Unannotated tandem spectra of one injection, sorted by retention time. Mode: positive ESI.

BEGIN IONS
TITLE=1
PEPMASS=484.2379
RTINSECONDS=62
195.112 78
222.123 119
223.108 52
227.103 399
228.107 46
239.106 69
240.134 408
241.137 78
245.113 59
268.121 54
286.139 93
287.143 40
303.149 55
320.856 87
323.169 84
333.156 50
341.183 87
351.166 440
352.170 74
369.176 999
370.179 225
484.239 239
END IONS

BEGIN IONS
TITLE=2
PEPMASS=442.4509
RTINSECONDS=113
185.164 120
213.087 176
213.161 62
230.113 999
231.118 181
232.118 37
239.106 73
330.186 46
367.860 56
371.178 43
END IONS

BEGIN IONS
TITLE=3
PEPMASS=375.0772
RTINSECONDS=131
166.060 157
183.150 196
211.145 144
223.154 309
228.112 373
230.150 141
231.124 999
232.128 166
235.120 262
246.145 110
251.149 247
273.134 444
277.150 183
281.908 396
282.160 141
284.103 344
301.129 545
302.131 150
330.191 223
339.212 171
366.174 106
367.207 99
END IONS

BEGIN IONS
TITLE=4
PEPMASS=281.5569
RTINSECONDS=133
176.120 141
183.149 144
201.105 119
221.139 300
223.154 223
228.112 323
229.115 117
231.124 999
232.128 287
233.120 113
235.120 517
240.109 135
243.164 175
251.148 236
256.109 314
267.161 150
273.134 146
274.834 175
275.173 119
276.147 117
277.150 762
END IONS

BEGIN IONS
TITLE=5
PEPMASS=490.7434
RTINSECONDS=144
239.144 52
251.151 88
253.130 59
261.122 62
280.155 49
289.158 188
303.155 137
305.172 60
312.162 48
337.150 46
351.683 57
355.161 112
360.687 999
361.188 507
361.691 116
366.211 51
440.248 101
441.253 74
447.199 104
450.233 140
451.233 52
468.245 146
END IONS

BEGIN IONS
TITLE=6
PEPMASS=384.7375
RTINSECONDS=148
207.122 174
217.117 198
219.105 115
221.102 110
235.118 175
237.127 204
249.099 244
251.118 120
252.143 141
259.135 689
266.124 999
296.160 130
300.145 124
301.153 145
315.151 430
318.163 140
345.166 211
350.856 116
363.176 471
369.201 130
378.869 166
379.204 106
END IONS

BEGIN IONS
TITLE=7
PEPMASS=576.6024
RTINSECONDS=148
217.118 478
235.119 247
259.133 187
266.124 415
296.158 84
314.171 999
315.152 211
315.172 203
363.177 466
363.680 117
364.179 95
391.172 86
405.722 188
406.223 156
419.719 289
420.218 135
460.231 88
468.243 106
468.744 74
500.235 184
573.312 177
574.316 87
END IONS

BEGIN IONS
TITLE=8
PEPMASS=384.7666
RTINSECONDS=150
155.093 92
183.149 102
207.123 162
217.119 197
235.118 263
237.126 163
249.098 302
252.145 131
259.134 505
266.124 999
267.128 141
301.154 144
315.153 310
318.164 136
335.181 85
340.666 141
345.166 128
346.151 92
363.177 460
363.678 138
378.867 165
379.202 91
END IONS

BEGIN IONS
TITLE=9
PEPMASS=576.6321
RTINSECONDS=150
217.118 410
235.119 140
259.134 141
266.124 313
267.127 67
296.159 60
301.156 59
314.171 999
315.151 217
315.172 140
345.164 58
363.177 640
363.680 80
364.176 60
391.170 70
405.720 179
406.224 82
419.718 300
420.220 120
500.234 162
573.311 166
574.315 67
END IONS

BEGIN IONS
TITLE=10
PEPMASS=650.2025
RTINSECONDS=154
217.118 255
235.119 89
285.102 133
310.142 72
314.171 999
315.173 241
332.652 71
363.177 177
374.170 68
388.168 289
388.670 160
389.170 64
413.159 133
436.695 124
437.195 83
479.238 112
493.236 340
493.738 155
494.237 66
541.763 79
542.268 69
647.267 58
END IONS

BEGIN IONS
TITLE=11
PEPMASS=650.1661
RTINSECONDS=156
217.119 339
314.170 999
315.174 206
363.178 124
374.170 144
378.869 174
384.871 362
385.205 125
388.169 351
388.668 159
399.228 115
413.157 199
433.882 282
434.216 144
436.693 159
479.739 130
493.236 293
493.738 167
541.764 104
572.773 157
576.301 310
576.800 197
END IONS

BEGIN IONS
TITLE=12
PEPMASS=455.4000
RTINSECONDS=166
167.081 27
169.134 45
170.136 21
195.077 57
213.086 63
215.139 999
216.143 139
227.102 25
241.081 121
255.095 36
292.128 33
338.132 48
420.705 25
END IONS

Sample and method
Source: Sorangium cellulosum
Instrument: maXis 4G
Strain: So ceGT47
Extract: culture extract
Method: auto-MS2
Medium: P medium
Data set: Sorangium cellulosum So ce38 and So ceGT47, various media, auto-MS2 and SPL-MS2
